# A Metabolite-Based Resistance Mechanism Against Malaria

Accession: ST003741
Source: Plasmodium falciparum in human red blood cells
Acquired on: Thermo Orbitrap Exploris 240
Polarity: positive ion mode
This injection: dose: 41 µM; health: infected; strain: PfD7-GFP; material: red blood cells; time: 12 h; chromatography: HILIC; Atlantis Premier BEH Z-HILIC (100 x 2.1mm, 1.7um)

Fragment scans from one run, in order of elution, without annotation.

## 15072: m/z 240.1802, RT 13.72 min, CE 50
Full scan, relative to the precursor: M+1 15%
77.140	990
96.664	962
126.928	999
194.338	870
201.589	906

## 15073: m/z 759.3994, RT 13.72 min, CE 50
84.081	534
110.071	999
114.953	404
120.081	424
128.108	341
135.960	274
533.301	402

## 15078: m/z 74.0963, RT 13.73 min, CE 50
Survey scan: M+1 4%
46.065	108
74.096	999

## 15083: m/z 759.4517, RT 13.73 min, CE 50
84.081	964
108.974	675
110.071	999
129.102	839
187.788	708
697.166	764

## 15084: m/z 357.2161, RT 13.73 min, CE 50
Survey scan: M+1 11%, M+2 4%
58.065	468
59.998	102
100.989	88
168.070	357
225.127	999

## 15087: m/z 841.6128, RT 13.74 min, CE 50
654.342	955
767.441	999

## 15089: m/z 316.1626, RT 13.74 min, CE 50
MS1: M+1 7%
50.524	841
51.737	891
53.662	809
55.378	897
75.389	937
114.215	849
115.322	865
121.086	954
131.902	999

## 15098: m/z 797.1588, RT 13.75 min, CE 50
797.108	777
965.493	620
3378.367	631
4200.722	999
5855.244	710

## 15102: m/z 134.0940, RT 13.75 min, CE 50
70.065	363
71.068	999
116.071	26
116.090	41
117.074	330

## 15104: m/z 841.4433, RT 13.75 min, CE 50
467.184	999
500.650	902

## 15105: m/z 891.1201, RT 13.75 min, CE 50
481.219	741
525.431	695
543.044	633
598.444	716
610.355	725
645.477	668
654.355	793
802.447	999
855.811	717

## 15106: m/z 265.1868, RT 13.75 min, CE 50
55.004	999
93.963	948
110.848	957
181.790	875

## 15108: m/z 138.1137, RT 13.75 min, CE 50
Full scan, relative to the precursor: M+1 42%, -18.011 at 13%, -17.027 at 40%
74.078	999
121.078	75
121.087	437

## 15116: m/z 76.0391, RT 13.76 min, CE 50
40.431	521
44.527	549
47.400	542
52.009	639
57.156	585
68.279	622
76.039	999

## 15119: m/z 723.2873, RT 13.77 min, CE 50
120.551	999
531.592	898
695.433	888

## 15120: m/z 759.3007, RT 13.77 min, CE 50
84.081	747
86.096	479
110.072	999
136.989	445
263.107	389
407.141	392
651.458	419

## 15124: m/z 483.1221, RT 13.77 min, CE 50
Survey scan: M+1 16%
170.534	999
253.667	915

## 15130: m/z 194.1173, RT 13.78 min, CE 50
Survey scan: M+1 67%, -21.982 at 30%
58.065	260
107.049	213
135.044	999
194.117	511

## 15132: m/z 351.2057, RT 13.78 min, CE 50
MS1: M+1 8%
53.228	422
68.405	333
80.285	403
84.081	426
86.274	383
94.667	465
157.133	999
186.304	382
351.202	752

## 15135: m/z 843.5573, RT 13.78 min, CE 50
110.071	999
120.081	271
129.102	208
741.265	119

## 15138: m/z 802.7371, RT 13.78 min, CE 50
201.465	648
218.883	689
228.423	999

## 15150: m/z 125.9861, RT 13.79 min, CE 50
59.552	488
95.233	600
108.044	999

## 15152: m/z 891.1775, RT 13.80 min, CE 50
432.939	678
439.924	697
523.666	710
605.185	718
611.186	772
648.705	999
683.079	750
768.446	710
854.202	811
883.552	775

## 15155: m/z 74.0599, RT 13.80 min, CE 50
46.065	999
74.060	71

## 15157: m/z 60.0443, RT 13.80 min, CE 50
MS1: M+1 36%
42.034	29
43.018	380
44.992	10
60.044	999

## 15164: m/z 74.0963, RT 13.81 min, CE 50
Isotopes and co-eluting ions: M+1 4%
46.065	113
74.096	999

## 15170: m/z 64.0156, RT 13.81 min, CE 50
47.682	786
51.593	999

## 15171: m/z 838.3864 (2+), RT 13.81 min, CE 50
228.423	999
326.385	700
562.432	726
633.895	771
1347.612	839

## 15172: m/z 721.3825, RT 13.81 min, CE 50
95.035	489
96.168	549
110.071	999
223.921	505

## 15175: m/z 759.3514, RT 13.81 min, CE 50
84.081	637
86.096	692
110.071	999
120.081	534
129.102	349
315.079	272
391.001	277
406.043	282

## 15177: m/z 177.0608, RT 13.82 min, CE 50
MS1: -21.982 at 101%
41.520	697
58.830	676
150.502	682
150.675	696
151.359	765
177.063	999

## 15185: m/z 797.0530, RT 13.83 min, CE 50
445.609	883
500.698	860
570.830	859
601.105	780
644.355	881
666.807	802
741.879	999
767.440	849
773.399	934
779.951	919

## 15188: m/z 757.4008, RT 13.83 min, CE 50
608.526	933
614.657	815
671.364	999

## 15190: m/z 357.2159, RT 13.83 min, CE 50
69.813	679
84.081	999
106.556	706
160.257	707
211.324	653
324.727	621

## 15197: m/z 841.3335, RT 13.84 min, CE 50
459.380	701
773.419	999

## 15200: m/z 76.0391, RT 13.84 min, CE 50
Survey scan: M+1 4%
50.145	735
76.039	999

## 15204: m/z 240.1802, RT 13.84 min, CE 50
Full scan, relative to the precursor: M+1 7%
95.901	901
120.087	953
132.924	999
179.025	885

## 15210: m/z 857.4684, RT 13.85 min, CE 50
472.468	929
491.576	977
730.879	858
751.440	999

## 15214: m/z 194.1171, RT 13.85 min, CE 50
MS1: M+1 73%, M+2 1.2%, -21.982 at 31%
58.065	268
107.049	263
135.044	999
170.819	75
194.117	525

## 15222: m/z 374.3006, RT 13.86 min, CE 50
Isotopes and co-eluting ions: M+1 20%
76.641	865
86.443	939
118.393	746
133.779	789
220.018	999

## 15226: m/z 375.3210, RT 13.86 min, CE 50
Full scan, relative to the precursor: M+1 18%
120.009	825
171.467	962
184.420	999

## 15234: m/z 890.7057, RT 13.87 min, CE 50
403.024	708
408.190	740
654.352	999
670.886	778
747.379	904
803.473	844

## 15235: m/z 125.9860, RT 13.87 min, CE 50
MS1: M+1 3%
52.970	619
84.960	999
108.045	651
120.113	627

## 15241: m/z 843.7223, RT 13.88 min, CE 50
420.737	921
683.320	999

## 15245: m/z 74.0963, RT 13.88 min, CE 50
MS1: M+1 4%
46.065	103
74.096	999

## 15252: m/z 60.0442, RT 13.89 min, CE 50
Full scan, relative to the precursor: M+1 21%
42.034	24
43.018	342
45.997	9
46.777	10
54.009	8
60.044	999

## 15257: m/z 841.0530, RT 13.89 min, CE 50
767.454	999

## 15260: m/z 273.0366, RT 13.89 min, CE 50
55.994	766
66.970	808
69.095	785
75.877	831
108.041	798
110.970	760
125.012	797
131.109	999
162.905	843
268.837	800

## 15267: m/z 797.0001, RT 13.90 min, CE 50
986.118	999
1027.078	933

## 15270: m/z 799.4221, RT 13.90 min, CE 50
427.678	939
567.768	999

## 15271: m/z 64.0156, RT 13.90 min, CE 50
40.104	910
42.309	910
42.423	967
43.396	939
44.412	927
45.645	988
47.346	999
52.132	952
60.207	935
61.281	901

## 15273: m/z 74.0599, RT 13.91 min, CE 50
46.065	999
74.060	72

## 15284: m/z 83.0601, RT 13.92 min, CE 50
42.034	999
83.060	254

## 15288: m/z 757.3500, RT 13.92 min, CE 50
757.054	999
1805.396	931
2445.935	911

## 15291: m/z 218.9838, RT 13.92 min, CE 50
51.786	637
61.531	616
64.445	746
65.039	994
70.244	655
72.515	580
117.807	602
121.028	999
186.167	654

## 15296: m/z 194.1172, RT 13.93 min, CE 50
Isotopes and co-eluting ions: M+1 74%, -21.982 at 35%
58.065	264
71.957	72
107.050	250
135.044	999
194.117	555

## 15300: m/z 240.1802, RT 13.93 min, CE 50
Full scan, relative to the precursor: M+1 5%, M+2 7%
95.694	999
182.130	845
193.657	862
227.428	868

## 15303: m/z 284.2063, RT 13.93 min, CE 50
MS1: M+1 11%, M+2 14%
53.464	957
96.225	903
116.553	999
138.991	967

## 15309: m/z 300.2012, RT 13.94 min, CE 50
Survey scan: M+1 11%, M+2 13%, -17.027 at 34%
54.760	873
91.798	932
94.577	777
103.110	997
113.772	939
192.015	994
228.436	999
247.631	781
251.970	935

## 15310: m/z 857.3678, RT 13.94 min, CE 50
415.590	865
422.091	755
430.494	794
444.009	969
499.919	983
533.664	811
619.998	810
658.381	779
806.963	807
817.214	999

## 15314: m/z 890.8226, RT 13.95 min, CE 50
654.368	999

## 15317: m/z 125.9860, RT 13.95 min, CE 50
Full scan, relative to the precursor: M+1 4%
60.030	844
95.892	798
108.045	999

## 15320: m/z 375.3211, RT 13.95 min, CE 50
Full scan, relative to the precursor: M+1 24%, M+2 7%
55.753	528
78.473	656
147.350	530
215.365	787
228.422	999

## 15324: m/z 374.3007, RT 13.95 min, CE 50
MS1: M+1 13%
104.534	934
127.650	999
194.017	921

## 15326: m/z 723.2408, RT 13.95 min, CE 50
110.072	999
448.288	764

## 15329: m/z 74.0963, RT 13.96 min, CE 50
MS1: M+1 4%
46.065	115
74.096	999

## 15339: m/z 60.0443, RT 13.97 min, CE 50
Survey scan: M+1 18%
42.034	22
43.018	360
60.044	999

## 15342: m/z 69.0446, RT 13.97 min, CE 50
62.817	130
69.045	999

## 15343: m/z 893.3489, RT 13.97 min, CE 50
955.185	931
1370.422	999

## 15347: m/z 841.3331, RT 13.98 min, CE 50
553.308	999
654.362	665
655.348	609
767.450	788

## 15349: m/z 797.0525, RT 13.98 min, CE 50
957.536	700
3302.911	915
4519.667	999
4956.986	901

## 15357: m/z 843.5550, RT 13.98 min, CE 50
590.533	962
837.674	999

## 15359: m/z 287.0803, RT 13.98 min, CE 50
177.068	999
180.080	932
257.753	756
287.078	771

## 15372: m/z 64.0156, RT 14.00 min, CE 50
42.797	883
46.641	821
57.567	939
61.239	999

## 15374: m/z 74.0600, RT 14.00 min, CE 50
46.065	999
74.060	88

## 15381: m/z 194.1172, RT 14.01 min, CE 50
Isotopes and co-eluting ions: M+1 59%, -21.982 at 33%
58.065	222
107.049	235
135.044	999
171.970	96
194.117	663

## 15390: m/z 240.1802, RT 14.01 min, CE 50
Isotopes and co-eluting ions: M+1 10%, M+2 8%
70.809	999
89.346	719
109.925	817
110.194	775
114.786	900
181.049	904
227.911	815

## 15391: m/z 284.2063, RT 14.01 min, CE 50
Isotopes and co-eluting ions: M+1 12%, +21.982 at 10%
72.466	950
75.243	857
160.396	999

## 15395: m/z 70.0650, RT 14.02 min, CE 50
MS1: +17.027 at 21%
70.065	999

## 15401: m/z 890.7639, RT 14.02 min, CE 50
433.686	522
654.351	988
767.437	999
799.110	571

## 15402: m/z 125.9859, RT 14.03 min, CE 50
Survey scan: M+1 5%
74.084	436
108.044	999
111.081	470
123.898	523

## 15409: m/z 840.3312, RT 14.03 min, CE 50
110.072	999
120.080	358
129.102	513
139.086	285
140.089	367
150.966	317
389.696	299
400.055	323
599.361	292
706.371	283

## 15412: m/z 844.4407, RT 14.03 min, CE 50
647.515	999

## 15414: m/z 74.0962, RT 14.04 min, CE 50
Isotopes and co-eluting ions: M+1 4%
46.065	105
74.096	999

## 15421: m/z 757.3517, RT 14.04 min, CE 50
720.533	999

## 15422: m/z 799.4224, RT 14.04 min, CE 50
2528.587	909
4932.075	999

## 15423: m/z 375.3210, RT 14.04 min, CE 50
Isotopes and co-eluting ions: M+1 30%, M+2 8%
58.483	864
102.271	999
170.490	815
185.270	975

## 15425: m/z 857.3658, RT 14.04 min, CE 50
451.646	999

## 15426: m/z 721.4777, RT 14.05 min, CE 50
84.080	999
127.202	779
130.542	790
197.318	756
236.549	776
261.582	810

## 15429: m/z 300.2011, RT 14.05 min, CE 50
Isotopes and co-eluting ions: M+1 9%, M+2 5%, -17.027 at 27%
59.473	819
69.336	791
70.419	897
77.050	810
94.283	999
94.295	916
128.417	901

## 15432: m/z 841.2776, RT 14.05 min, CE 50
484.273	433
621.347	474
654.356	708
767.452	626
841.277	999

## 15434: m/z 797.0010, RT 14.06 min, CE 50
654.354	999
767.439	912

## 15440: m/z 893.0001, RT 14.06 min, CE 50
486.799	986
832.102	999

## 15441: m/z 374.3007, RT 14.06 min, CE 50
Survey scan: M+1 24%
64.995	849
68.062	956
115.555	802
201.700	999

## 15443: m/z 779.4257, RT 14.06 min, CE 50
1294.553	999
1445.155	881
3485.033	958

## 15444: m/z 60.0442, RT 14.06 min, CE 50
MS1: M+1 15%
42.034	22
43.018	367
60.044	999

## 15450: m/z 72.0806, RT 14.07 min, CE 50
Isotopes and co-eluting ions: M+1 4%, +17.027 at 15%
55.054	311
72.081	999

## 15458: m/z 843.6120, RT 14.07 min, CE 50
893.831	918
2464.025	999

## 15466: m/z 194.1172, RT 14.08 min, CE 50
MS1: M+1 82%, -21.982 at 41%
58.065	328
107.049	186
135.044	999
136.859	82
194.118	664

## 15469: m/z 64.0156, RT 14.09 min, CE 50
41.950	999
